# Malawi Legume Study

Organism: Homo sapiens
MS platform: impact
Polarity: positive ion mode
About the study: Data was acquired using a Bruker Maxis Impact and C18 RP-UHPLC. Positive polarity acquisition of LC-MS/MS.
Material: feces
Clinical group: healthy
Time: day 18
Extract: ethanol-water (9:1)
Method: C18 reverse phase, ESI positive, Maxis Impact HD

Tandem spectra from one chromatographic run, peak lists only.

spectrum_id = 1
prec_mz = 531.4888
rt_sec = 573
#m/z,Relative intensity
90.975,23
158.964,43
190.902,9
191.903,12
226.952,100
227.952,14
255.154,7
407.495,7
529.375,13
531.491,93

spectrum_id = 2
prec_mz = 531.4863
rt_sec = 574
#m/z,Relative intensity
90.976,12
91.054,3
158.962,15
184.880,3
226.925,4
226.952,33
362.924,3
366.360,3
529.363,5
531.486,100

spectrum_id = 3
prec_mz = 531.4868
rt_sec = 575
#m/z,Relative intensity
90.975,4
148.934,1
158.961,4
162.803,2
190.902,1
226.950,18
227.224,1
227.955,1
295.916,1
531.486,100

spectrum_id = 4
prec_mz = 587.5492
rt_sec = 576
#m/z,Relative intensity
158.968,12
195.968,11
218.927,9
223.893,9
417.214,12
493.839,8
568.441,11
584.070,16
584.411,9
587.550,100

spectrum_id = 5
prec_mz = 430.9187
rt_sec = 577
#m/z,Relative intensity
90.977,44
145.934,10
152.012,11
158.962,41
226.954,100
266.170,11
307.006,12
320.862,14
428.205,9
429.281,30

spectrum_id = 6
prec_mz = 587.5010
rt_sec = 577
#m/z,Relative intensity
80.947,10
90.977,11
158.958,11
216.925,14
226.951,27
317.163,7
331.261,13
352.892,9
585.507,9
587.502,100

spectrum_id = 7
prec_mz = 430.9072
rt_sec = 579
#m/z,Relative intensity
90.976,49
158.965,29
195.996,9
204.065,10
226.952,100
294.946,12
361.046,9
428.303,24
429.282,26
429.322,14

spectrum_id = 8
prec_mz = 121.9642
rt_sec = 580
#m/z,Relative intensity
121.966,100
122.072,13
122.095,12

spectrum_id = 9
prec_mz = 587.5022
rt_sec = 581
#m/z,Relative intensity
90.976,9
217.966,5
226.958,10
284.917,8
368.947,5
425.295,6
494.896,5
584.470,14
585.443,7
587.498,100

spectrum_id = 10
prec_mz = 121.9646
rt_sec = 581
#m/z,Relative intensity
107.059,8
121.964,100

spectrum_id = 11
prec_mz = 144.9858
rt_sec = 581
#m/z,Relative intensity
80.941,1
85.040,2
104.045,4
120.963,1
121.966,100
122.014,2
122.968,4
123.964,7
131.961,11
133.979,1

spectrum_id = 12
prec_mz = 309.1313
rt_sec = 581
#m/z,Relative intensity
80.947,9
107.966,10
138.894,7
168.027,9
175.035,5
184.904,10
233.113,12
249.137,7
290.110,5
309.131,100

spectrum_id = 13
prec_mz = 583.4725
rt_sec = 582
#m/z,Relative intensity
195.971,39
209.966,26
216.915,26
226.951,47
255.747,26
299.139,31
303.955,39
511.658,28
580.678,27
583.476,100

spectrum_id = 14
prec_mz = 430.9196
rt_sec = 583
#m/z,Relative intensity
90.977,27
96.911,6
158.961,36
184.893,13
226.950,100
227.959,10
338.040,7
361.198,6
428.368,12
429.294,22

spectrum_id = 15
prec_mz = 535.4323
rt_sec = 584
#m/z,Relative intensity
236.238,4
264.269,100
265.273,19
282.279,13
399.942,4
502.502,5
520.510,49
521.511,12
533.362,4
535.434,5

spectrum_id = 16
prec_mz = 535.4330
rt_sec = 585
#m/z,Relative intensity
82.066,4
226.955,4
252.271,8
264.268,100
265.272,18
282.281,19
502.507,8
520.509,58
521.515,12
535.429,6

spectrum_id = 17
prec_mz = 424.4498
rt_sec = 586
#m/z,Relative intensity
90.975,38
184.141,8
189.025,12
200.201,6
237.109,10
296.996,6
324.326,8
349.171,9
422.415,6
424.452,100

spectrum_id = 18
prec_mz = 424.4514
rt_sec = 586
#m/z,Relative intensity
90.976,27
177.091,4
184.137,3
190.010,4
202.899,4
226.951,4
254.975,4
298.920,4
422.242,4
424.450,100

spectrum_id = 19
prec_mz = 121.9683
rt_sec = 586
#m/z,Relative intensity
83.041,6
92.028,7
105.067,10
107.059,7
121.964,100

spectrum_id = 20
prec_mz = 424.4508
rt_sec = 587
#m/z,Relative intensity
80.052,6
90.975,33
132.991,6
190.906,6
224.114,5
251.086,6
259.011,7
422.344,6
422.870,6
424.453,100

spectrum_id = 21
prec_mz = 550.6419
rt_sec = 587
#m/z,Relative intensity
107.966,14
171.115,12
216.921,14
226.946,20
257.970,11
298.346,100
299.349,15
382.940,12
475.011,13
548.620,20

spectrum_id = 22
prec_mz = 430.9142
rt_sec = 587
#m/z,Relative intensity
90.977,10
124.047,7
158.963,39
190.018,8
226.949,100
313.300,8
428.293,14
429.282,11
429.317,9
429.348,7

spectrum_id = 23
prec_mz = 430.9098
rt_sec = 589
#m/z,Relative intensity
90.977,42
134.999,8
158.963,36
226.951,100
288.119,7
361.959,6
375.342,6
428.987,7
429.284,23
429.325,12

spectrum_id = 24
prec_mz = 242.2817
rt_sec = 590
#m/z,Relative intensity
83.080,3
85.101,5
90.978,7
102.101,4
108.052,5
179.973,6
225.158,3
242.285,100

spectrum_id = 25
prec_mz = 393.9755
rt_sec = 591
#m/z,Relative intensity
90.974,46
107.966,12
132.991,7
158.963,61
190.017,7
226.949,100
227.960,14
256.082,6
305.177,8
373.115,6

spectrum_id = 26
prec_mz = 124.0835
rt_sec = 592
#m/z,Relative intensity
83.060,2
84.045,1
84.097,1
124.087,100

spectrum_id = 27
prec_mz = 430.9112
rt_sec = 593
#m/z,Relative intensity
90.976,60
148.009,13
158.964,69
190.022,8
226.950,100
227.947,17
234.012,8
304.981,8
428.312,17
429.292,29

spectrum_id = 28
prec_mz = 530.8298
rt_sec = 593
#m/z,Relative intensity
90.976,16
138.983,9
158.963,38
167.040,8
184.882,6
195.966,11
213.983,6
226.951,100
233.021,7
240.990,6

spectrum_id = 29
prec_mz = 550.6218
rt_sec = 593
#m/z,Relative intensity
107.968,2
217.960,2
226.943,2
230.080,2
294.318,1
298.345,14
299.353,2
435.354,1
542.794,1
550.628,100

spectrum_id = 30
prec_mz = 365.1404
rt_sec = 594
#m/z,Relative intensity
90.976,38
158.963,73
184.886,7
226.879,9
226.950,100
249.042,9
298.977,10
322.968,9
326.831,10
365.137,81

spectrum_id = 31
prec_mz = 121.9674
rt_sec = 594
#m/z,Relative intensity
107.059,5
121.965,100

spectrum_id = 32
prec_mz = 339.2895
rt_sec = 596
#m/z,Relative intensity
135.003,4
136.118,8
139.116,5
163.106,5
170.965,7
204.054,5
209.072,7
249.108,6
337.103,100
337.190,8

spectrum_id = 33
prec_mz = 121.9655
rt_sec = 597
#m/z,Relative intensity
107.056,8
121.965,100

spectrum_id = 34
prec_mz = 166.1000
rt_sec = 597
#m/z,Relative intensity
82.026,4
83.060,4
121.073,4
123.096,11
124.029,5
124.086,100
125.070,8
126.123,4
127.052,4
166.098,95

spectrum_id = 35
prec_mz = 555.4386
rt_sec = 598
#m/z,Relative intensity
158.960,13
273.176,18
299.194,16
327.229,30
352.896,11
551.639,12
552.637,73
553.638,14
553.854,25
555.437,100

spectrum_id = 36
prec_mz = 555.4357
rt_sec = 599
#m/z,Relative intensity
158.963,7
216.923,8
273.180,16
327.223,30
328.231,5
552.637,26
553.352,16
553.624,4
553.846,15
555.433,100

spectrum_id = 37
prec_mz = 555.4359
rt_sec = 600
#m/z,Relative intensity
158.963,4
216.923,4
273.181,16
327.230,20
328.229,6
552.632,17
553.347,6
553.639,5
553.852,4
555.438,100

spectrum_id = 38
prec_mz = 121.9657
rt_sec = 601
#m/z,Relative intensity
105.044,12
121.966,100

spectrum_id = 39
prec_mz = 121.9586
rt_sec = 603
#m/z,Relative intensity
82.064,100
95.058,67
107.067,90

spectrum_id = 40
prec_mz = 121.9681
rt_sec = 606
#m/z,Relative intensity
98.947,7
121.966,100

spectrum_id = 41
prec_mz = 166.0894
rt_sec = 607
#m/z,Relative intensity
83.063,6
84.046,5
84.061,4
124.049,5
124.086,100
138.090,4
147.094,7
148.086,5
149.070,11
151.052,4

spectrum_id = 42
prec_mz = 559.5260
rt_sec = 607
#m/z,Relative intensity
90.975,70
190.022,22
216.925,37
226.952,100
266.004,20
274.938,19
354.895,24
537.853,19
556.526,20
557.496,45

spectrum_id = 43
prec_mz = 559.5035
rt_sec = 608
#m/z,Relative intensity
80.948,38
82.944,49
90.976,54
158.963,76
165.058,30
226.950,100
233.026,32
282.276,36
300.299,28
556.419,31

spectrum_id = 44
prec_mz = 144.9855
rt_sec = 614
#m/z,Relative intensity
86.095,1
103.954,3
121.916,2
121.965,100
122.968,2
123.963,5
131.960,13
132.965,1
139.137,1

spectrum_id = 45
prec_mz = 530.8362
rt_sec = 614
#m/z,Relative intensity
90.976,40
140.063,10
158.963,42
186.122,9
226.950,100
227.956,10
235.966,16
259.002,13
294.931,12
515.331,14

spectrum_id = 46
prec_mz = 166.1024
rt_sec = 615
#m/z,Relative intensity
83.061,7
107.053,4
108.063,5
109.074,4
118.973,3
122.070,8
124.087,100
125.067,7
125.090,4
126.068,5

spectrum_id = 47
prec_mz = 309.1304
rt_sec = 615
#m/z,Relative intensity
90.972,7
121.063,8
151.111,9
172.977,8
211.029,8
226.951,12
263.954,6
269.173,6
302.720,7
309.130,100

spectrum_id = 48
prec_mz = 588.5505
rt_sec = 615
#m/z,Relative intensity
158.958,16
188.892,12
218.926,14
226.952,36
250.968,15
273.166,16
284.917,13
409.949,17
586.509,21
588.545,100

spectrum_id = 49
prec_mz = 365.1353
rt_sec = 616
#m/z,Relative intensity
90.976,34
123.042,10
158.963,41
226.951,27
229.080,7
231.052,9
252.887,12
298.988,8
346.080,9
365.139,100

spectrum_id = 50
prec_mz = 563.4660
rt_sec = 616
#m/z,Relative intensity
90.974,17
158.966,21
226.951,45
310.309,12
430.921,16
560.381,22
560.525,45
561.336,77
561.455,13
563.463,100

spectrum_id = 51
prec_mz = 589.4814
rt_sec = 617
#m/z,Relative intensity
213.986,10
269.066,8
359.232,8
392.158,9
404.148,14
575.274,12
586.411,8
587.482,17
587.552,100
589.474,69

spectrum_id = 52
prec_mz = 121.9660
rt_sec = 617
#m/z,Relative intensity
82.062,9
83.065,9
121.964,100

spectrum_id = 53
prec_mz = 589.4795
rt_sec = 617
#m/z,Relative intensity
101.069,5
148.981,6
227.027,5
231.141,6
354.889,7
420.896,6
587.396,5
587.541,95
587.617,9
589.483,100

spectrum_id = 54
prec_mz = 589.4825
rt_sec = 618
#m/z,Relative intensity
90.976,20
254.149,9
258.030,9
293.969,8
307.099,11
311.153,8
586.460,19
587.424,10
587.550,100
589.483,41

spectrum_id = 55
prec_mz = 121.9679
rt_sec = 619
#m/z,Relative intensity
96.066,9
98.951,7
118.869,7
121.966,100

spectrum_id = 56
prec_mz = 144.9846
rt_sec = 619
#m/z,Relative intensity
103.060,1
103.954,2
119.975,1
121.966,100
122.967,1
123.962,9
131.960,11
144.982,25

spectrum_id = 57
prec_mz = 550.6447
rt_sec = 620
#m/z,Relative intensity
87.042,8
179.898,8
193.071,9
296.334,14
298.346,100
350.137,9
434.974,10
489.386,9
503.037,10
536.594,9

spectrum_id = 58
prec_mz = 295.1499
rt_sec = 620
#m/z,Relative intensity
90.976,85
145.072,6
158.964,100
159.968,5
181.097,8
226.952,90
227.943,6
236.102,6
272.997,7
293.142,8

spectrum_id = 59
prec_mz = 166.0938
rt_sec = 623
#m/z,Relative intensity
84.044,10
85.049,6
109.076,7
124.086,100
125.071,18
148.085,16
166.097,99

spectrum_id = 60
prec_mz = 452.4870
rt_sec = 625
#m/z,Relative intensity
80.947,11
123.039,7
181.021,8
195.965,7
381.870,12
416.784,8
450.323,9
450.362,7
450.964,7
452.486,100

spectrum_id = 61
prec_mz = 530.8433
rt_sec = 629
#m/z,Relative intensity
90.975,37
151.008,9
158.962,60
226.949,100
326.869,7
399.926,7
414.950,10
436.930,9
471.197,7
530.847,21

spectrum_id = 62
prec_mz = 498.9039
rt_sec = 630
#m/z,Relative intensity
90.975,20
158.961,31
162.996,8
226.914,8
226.950,100
362.919,11
495.566,11
496.585,12
497.246,11
497.312,8
